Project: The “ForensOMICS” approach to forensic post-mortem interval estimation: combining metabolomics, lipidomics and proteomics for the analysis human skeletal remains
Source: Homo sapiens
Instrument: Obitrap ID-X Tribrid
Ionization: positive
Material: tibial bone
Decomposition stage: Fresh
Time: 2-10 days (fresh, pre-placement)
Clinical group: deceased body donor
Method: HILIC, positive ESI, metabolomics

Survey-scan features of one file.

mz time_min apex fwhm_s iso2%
475.8655 1.83 1.6e5 5 -
312.2525 1.83 1.4e5 5 -
791.0511 1.83 1.3e5 5 -
328.2837 1.83 1.2e5 5 -
375.2142 1.83 1.2e5 5 -
100.6341 1.83 1.1e5 5 -
100.6325 1.83 1.0e5 6 -
732.5449 1.84 3.1e5 8 -
551.8450 1.84 1.3e5 5 -
341.2101 1.84 9.8e4 7 -
337.2360 1.85 3.0e5 10 -
358.2402 1.85 2.3e5 6 -
235.1896 1.85 1.8e5 3 -
848.6289 1.85 1.7e5 8 -
776.5347 1.85 1.6e5 4 -
105.4126 1.85 1.3e5 8 -
105.4146 1.86 1.3e5 7 -
275.1996 1.86 1.1e5 2 -
573.3569 1.87 2.5e5 6 -
804.6021 1.88 2.3e5 6 -
460.2931 1.88 2.2e5 4 -
102.2981 1.88 8.1e4 6 -
115.1962 1.88 8.0e4 8 -
115.1983 1.88 7.9e4 8 -
612.3722 1.89 3.3e5 6 -
980.5922 1.89 2.8e5 5 -
363.2192 1.89 2.5e5 4 -
625.4572 1.89 1.7e5 3 -
717.5187 1.89 1.5e5 9 -
131.8519 1.89 1.3e5 3 -
110.3065 1.89 1.3e5 5 -
110.3045 1.89 1.2e5 7 -
102.2998 1.89 1.0e5 5 -
211.1686 1.89 8.8e4 5 -
325.2153 1.90 1.9e5 7 -
448.3362 1.91 2.8e5 5 -
361.2362 1.91 2.0e5 9 -
107.1901 1.91 1.1e5 4 -
675.4729 1.93 3.2e5 4 -
291.1945 1.93 1.9e5 8 -
515.3915 1.94 3.3e5 5 -
788.4771 1.94 3.3e5 5 -
470.3481 1.94 2.8e5 6 -
521.3261 1.94 2.8e5 6 -
148.3591 1.94 2.1e5 4 -
148.3620 1.94 1.9e5 3 -
120.0881 1.94 1.3e5 5 -
148.4875 1.94 1.3e5 3 -
142.8568 1.94 1.3e5 6 -
309.2050 1.95 2.2e5 13 -
239.1480 1.95 1.6e5 6 -
153.8655 1.96 1.9e5 3 -
153.8622 1.96 1.9e5 3 -
153.9908 1.96 1.6e5 3 -
592.9257 1.99 3.2e5 5 -
866.0957 1.99 2.4e5 4 -
164.8724 1.99 2.3e5 2 -
164.8686 1.99 2.0e5 3 -
923.6355 2.00 3.1e5 5 -
227.1633 2.00 2.3e5 4 -
170.5011 2.00 1.5e5 2 -
665.7947 2.00 2.6e5 3 -
170.3757 2.00 2.2e5 3 -
170.3720 2.00 2.1e5 3 -
597.7500 2.01 2.6e5 8 -
469.2946 2.02 2.7e5 3 -
340.2840 2.02 2.0e5 3 -
175.8753 2.02 1.7e5 3 -
398.2894 2.02 1.6e5 5 -
374.2896 2.03 3.1e5 6 -
181.3783 2.03 2.1e5 4 -
181.3825 2.03 1.9e5 3 -
948.7160 2.08 1.2e5 3 -
513.3204 2.09 2.9e5 4 -
244.1897 2.09 2.8e5 4 -
597.7473 2.09 2.7e5 2 -
725.0032 2.09 2.3e5 3 -
414.2847 2.09 2.0e5 7 -
558.0639 2.10 3.2e5 4 -
783.0434 2.10 3.1e5 3 -
356.2787 2.10 2.1e5 6 -
747.0208 2.10 1.8e5 6 -
528.4042 2.10 1.3e5 6 -
237.1688 2.12 2.1e5 7 -
352.2471 2.12 1.8e5 5 -
769.0330 2.13 2.2e5 5 -
601.3722 2.14 1.8e5 3 -
505.8899 2.15 3.0e5 5 -
377.2297 2.15 2.9e5 5 -
515.0289 2.15 2.8e5 2 -
399.3210 2.15 2.6e5 3 -
401.3370 2.15 2.5e5 3 -
360.2525 2.15 2.1e5 3 -
376.2459 2.15 1.6e5 3 -
623.3852 2.15 1.3e5 2 -
212.1637 2.16 3.2e5 3 -
529.7041 2.16 2.9e5 4 -
644.4559 2.16 2.5e5 5 -
416.3000 2.16 2.3e5 2 -
631.1100 2.16 2.1e5 5 -
586.4140 2.16 2.1e5 2 -
390.2845 2.16 2.0e5 2 -
301.2151 2.16 1.8e5 5 -
376.3054 2.16 1.4e5 5 -
313.2364 2.16 1.2e5 4 -
100.2374 2.16 1.1e5 5 -
100.1817 2.16 1.0e5 5 -
372.2739 2.17 2.5e5 4 -
193.1429 2.17 2.4e5 3 -
195.1372 2.17 2.3e5 6 -
319.2257 2.17 2.2e5 9 -
310.2368 2.17 2.2e5 5 -
100.2357 2.17 9.5e4 5 -
100.1799 2.17 8.0e4 5 -
295.2257 2.17 3.1e5 4 -
335.2204 2.17 2.2e5 6 -
807.5525 2.17 1.8e5 6 -
277.2152 2.17 1.4e5 4 -
172.1325 2.17 1.1e5 5 -
317.2103 2.17 9.6e4 3 -
145.0966 2.18 2.5e5 19 -
601.4159 2.18 1.6e5 5 -
173.1166 2.18 9.3e4 6 -
391.2086 2.18 9.3e4 2 -
393.2243 2.19 3.2e5 5 -
562.7212 2.19 2.7e5 5 -
544.3793 2.19 2.1e5 6 -
608.7652 2.19 2.1e5 5 -
198.1480 2.19 2.0e5 3 -
351.2144 2.19 1.6e5 5 -
830.5672 2.19 1.6e5 4 -
155.1060 2.19 1.5e5 5 -
281.1947 2.19 1.5e5 2 -
904.1328 2.19 1.4e5 4 -
407.2035 2.19 1.3e5 2 -
268.1744 2.19 1.3e5 5 -
388.2679 2.19 1.2e5 4 -
483.3026 2.19 1.1e5 3 -
215.1246 2.19 9.0e4 2 -
118.0856 2.20 7.8e4 2 -
494.8103 2.21 2.0e5 5 -
229.1174 2.21 1.8e5 5 -
428.2479 2.21 1.4e5 2 -
666.9703 2.22 1.9e5 5 -
643.4040 2.22 1.7e5 4 -
630.4400 2.22 1.7e5 3 -
559.0544 2.22 1.6e5 6 -
340.3565 2.22 1.4e5 3 -
573.7298 2.22 1.3e5 6 -
646.9679 2.22 9.8e4 7 -
102.6816 2.22 8.8e4 5 -
102.6834 2.22 8.7e4 5 -
384.2226 2.22 8.6e4 4 -
102.6276 2.22 8.0e4 6 -
105.1275 2.22 6.2e4 4 -
105.0717 2.22 5.9e4 4 -
668.9812 2.22 5.8e4 7 -
599.0865 2.23 3.0e5 7 -
602.4407 2.23 2.1e5 4 -
616.7600 2.23 2.0e5 3 -
491.8743 2.23 1.9e5 2 -
342.3721 2.23 1.8e5 3 -
638.1157 2.23 1.6e5 4 -
959.6655 2.23 1.2e5 4 -
949.7204 2.23 1.2e5 7 -
638.9709 2.23 1.2e5 6 -
588.7397 2.23 1.1e5 7 -
452.3205 2.23 1.0e5 7 -
394.2280 2.23 1.0e5 6 -
920.6843 2.23 1.0e5 6 -
445.2873 2.23 9.8e4 5 -
524.4512 2.23 9.7e4 2 -
592.0773 2.23 9.5e4 6 -
270.3144 2.23 9.5e4 4 -
102.6258 2.23 8.1e4 5 -
453.7840 2.23 8.0e4 4 -
105.1294 2.23 6.0e4 6 -
133.0855 2.23 5.4e4 7 -
103.9551 2.23 4.7e4 6 -
284.3302 2.24 2.1e5 3 -
186.1117 2.24 1.7e5 6 -
505.3159 2.24 8.8e4 3 -
514.3889 2.24 6.4e4 3 -
599.4210 2.24 6.1e4 6 -
396.3090 2.24 5.6e4 4 -
105.0737 2.24 5.1e4 4 -
710.9965 2.25 1.8e5 4 -
851.5775 2.25 1.4e5 6 -
674.4662 2.25 1.2e5 5 -
257.0986 2.25 1.1e5 3 -
348.2527 2.25 1.1e5 3 -
645.7837 2.25 1.1e5 11 -
358.2426 2.25 8.9e4 3 -
652.9548 2.25 8.9e4 4 -
606.7499 2.26 1.2e5 4 -
217.1062 2.26 8.9e4 4 -
201.1090 2.28 9.6e4 4 -
286.3094 2.28 9.4e4 3 -
537.5337 2.28 4.2e4 6 -
991.6808 2.29 2.3e5 7 -
755.0226 2.29 1.6e5 4 -
960.1656 2.29 1.4e5 6 -
395.3042 2.29 1.2e5 8 -
696.9816 2.29 9.5e4 3 -
527.3284 2.29 9.4e4 4 -
660.4569 2.29 8.9e4 3 -
467.2998 2.29 7.6e4 4 -
873.5931 2.29 7.6e4 7 -
312.3249 2.29 7.1e4 2 -
533.8403 2.29 4.1e4 4 -
675.1350 2.30 8.6e4 7 -
412.3242 2.31 8.8e4 5 -
446.2945 2.31 7.8e4 3 -
981.6773 2.31 7.2e4 3 -
895.6055 2.31 6.2e4 3 -
134.0628 2.31 3.0e5 4 -
258.2782 2.31 2.9e5 3 -
776.5340 2.31 1.8e5 4 -
228.2677 2.31 1.4e5 3 -
433.3038 2.31 1.1e5 6 -
718.4921 2.31 9.2e4 6 -
267.1791 2.31 8.2e4 6 -
661.1305 2.31 4.4e4 3 -
798.5474 2.32 9.2e4 6 -
636.1029 2.32 8.3e4 7 -
762.5188 2.32 7.9e4 4 -
549.3417 2.32 5.9e4 3 -
166.1220 2.32 4.9e4 5 -
779.0447 2.32 4.2e4 4 -
411.3209 2.33 2.7e5 5 -
215.1018 2.33 9.3e4 5 -
285.1300 2.33 5.0e4 5 -
643.1127 2.34 2.1e5 6 -
603.0811 2.34 7.8e4 6 -
696.8165 2.34 7.3e4 3 -
741.0071 2.34 7.2e4 4 -
567.3600 2.34 6.1e4 4 -
328.2320 2.34 5.2e4 6 -
618.0908 2.34 5.0e4 7 -
660.1182 2.34 4.8e4 4 -
103.9551 2.34 4.4e4 3 -
199.1069 2.34 4.1e4 4 -
229.1903 2.35 7.6e4 5 -
219.1736 2.35 6.9e4 9 -
690.1472 2.35 5.9e4 6 -
553.0516 2.35 5.7e4 3 -
784.5314 2.35 5.4e4 8 -
763.0200 2.35 5.3e4 5 -
244.2051 2.36 1.5e5 3 -
286.2731 2.36 9.4e4 3 -
567.7265 2.36 8.0e4 3 -
820.5605 2.36 6.1e4 4 -
704.8234 2.36 4.7e4 5 -
258.1116 2.37 2.8e5 4 -
842.5721 2.37 4.7e4 3 -
397.3055 2.37 4.1e4 4 -
534.3458 2.38 4.7e4 3 -
431.2870 2.39 1.3e5 5 -
599.8796 2.39 6.5e4 18 -
594.9448 2.40 9.9e4 5 -
511.3258 2.40 6.5e4 11 -
833.6360 2.40 5.9e4 17 -
632.4318 2.40 4.4e4 5 -
572.4305 2.41 3.0e5 12 -
564.3571 2.41 3.0e5 10 -
860.6637 2.41 2.7e5 8 -
508.3241 2.41 2.3e5 3 -
522.9997 2.41 2.3e5 3 -
725.8335 2.41 2.2e5 3 -
665.4173 2.41 2.2e5 9 -
727.0232 2.41 2.1e5 5 -
608.3834 2.41 2.0e5 11 -
327.2002 2.41 2.0e5 8 -
672.4634 2.41 1.9e5 3 -
612.0862 2.41 1.8e5 2 -
687.9318 2.41 1.8e5 9 -
876.6589 2.41 1.6e5 14 -
660.9840 2.41 1.6e5 8 -
793.0621 2.41 1.6e5 3 -
558.8866 2.41 1.4e5 3 -
538.3436 2.41 1.4e5 5 -
533.3390 2.41 1.4e5 6 -
643.9057 2.41 1.4e5 9 -
788.6071 2.41 1.3e5 6 -
577.3648 2.41 1.3e5 16 -
582.4014 2.41 1.3e5 4 -
483.8772 2.41 1.3e5 5 -
581.7005 2.41 1.3e5 7 -
696.4356 2.41 1.3e5 9 -
682.9968 2.41 1.1e5 11 -
273.1435 2.41 1.1e5 3 -
430.2978 2.41 1.1e5 3 -
614.4821 2.41 1.1e5 6 -
555.8537 2.41 1.0e5 3 -
385.3059 2.41 9.9e4 3 -
423.2743 2.41 9.6e4 5 -
668.9818 2.41 9.1e4 6 -
722.5079 2.41 8.7e4 6 -
597.0774 2.41 8.7e4 3 -
921.6881 2.41 8.4e4 16 -
740.4623 2.41 8.3e4 18 -
647.4407 2.41 8.2e4 3 -
452.3937 2.41 8.0e4 8 -
965.7146 2.41 7.5e4 6 -
251.1843 2.41 7.3e4 21 -
371.2270 2.41 7.3e4 11 -
436.3987 2.41 7.2e4 14 -
124.0864 2.41 7.2e4 13 -
819.5083 2.41 7.0e4 15 -
408.3681 2.41 7.0e4 4 -
690.9943 2.41 6.7e4 19 -
464.4296 2.41 6.3e4 21 -
713.0077 2.41 6.3e4 9 -
375.3465 2.41 6.1e4 6 -
558.3833 2.41 6.0e4 4 -
859.1014 2.41 5.6e4 5 -
745.5840 2.41 5.6e4 6 -
841.5215 2.41 5.5e4 6 -
508.9927 2.41 5.4e4 10 -
169.1216 2.41 4.9e4 6 -
125.0705 2.41 4.8e4 8 -
602.9419 2.41 4.8e4 11 -
784.4881 2.41 4.4e4 9 -
102.1273 2.41 4.4e4 18 -
483.4073 2.41 4.2e4 7 -
280.0958 2.41 4.1e4 8 -
344.2270 2.42 2.7e5 22 -
405.2716 2.42 1.6e5 4 -
194.1168 2.42 1.2e5 15 -
478.9737 2.42 8.3e4 11 -
626.4275 2.42 8.2e4 5 -
407.2893 2.42 4.1e4 4 -
569.8935 2.43 2.5e5 4 -
559.1373 2.43 2.0e5 3 -
229.1538 2.43 1.9e5 7 -
552.3499 2.43 1.6e5 5 -
581.1506 2.43 1.5e5 5 -
428.2821 2.43 1.2e5 4 -
797.9968 2.43 7.9e4 10 -
525.0412 2.43 6.9e4 9 -
622.3946 2.43 6.8e4 8 -
467.8017 2.43 6.3e4 7 -
469.8617 2.43 5.8e4 3 -
127.0578 2.43 5.6e4 24 -
644.4074 2.43 4.9e4 8 -
178.1220 2.43 4.6e4 8 -
372.2588 2.43 4.4e4 8 -
716.4348 2.43 4.3e4 5 -
138.0656 2.43 4.1e4 11 -
729.8276 2.44 2.9e5 6 -
570.1438 2.44 2.3e5 4 -
172.0961 2.44 1.4e5 6 -
552.1296 2.44 7.3e4 2 -
580.8997 2.45 1.3e5 6 -
562.8852 2.45 1.0e5 5 -
775.4824 2.45 8.3e4 16 -
257.9798 2.45 7.3e4 3 -
123.1163 2.45 6.6e4 6 -
563.1365 2.45 5.6e4 5 -
211.1432 2.45 5.0e4 10 -
492.3757 2.45 4.1e4 10 -
134.0594 2.46 2.3e5 3 -
768.5225 2.46 1.9e5 5 -
744.5033 2.46 1.8e5 5 -
308.2209 2.47 3.1e5 4 -
170.1168 2.47 1.0e5 8 -
783.1974 2.47 9.9e4 6 -
402.2664 2.48 2.0e5 4 -
340.1957 2.48 1.5e5 5 -
592.1574 2.48 1.4e5 4 -
357.2739 2.48 1.2e5 5 -
591.9057 2.48 8.8e4 6 -
443.2319 2.48 7.6e4 6 -
603.1638 2.48 7.6e4 5 -
574.3942 2.48 7.3e4 5 -
424.3626 2.48 5.7e4 19 -
812.5501 2.48 5.1e4 4 -
611.0511 2.48 4.0e4 8 -
759.1784 2.49 1.1e5 4 -
603.4145 2.49 8.3e4 6 -
585.4000 2.49 6.5e4 4 -
584.8984 2.49 5.5e4 5 -
788.5291 2.49 4.3e4 4 -
459.2840 2.49 4.2e4 3 -
324.2005 2.50 1.8e5 4 -
602.9129 2.50 6.6e4 7 -
797.8730 2.50 6.6e4 4 -
804.4869 2.50 4.7e4 14 -
254.1951 2.50 4.3e4 5 -
209.1375 2.51 2.0e5 7 -
573.8919 2.51 8.6e4 4 -
574.1429 2.51 7.7e4 5 -
585.1496 2.51 6.6e4 5 -
773.8535 2.51 6.4e4 5 -
596.4065 2.51 5.4e4 3 -
108.0551 2.51 5.4e4 5 -
613.9188 2.51 4.5e4 4 -
231.1194 2.51 4.2e4 5 -
798.8750 2.51 4.2e4 3 -
625.1773 2.51 4.1e4 5 -
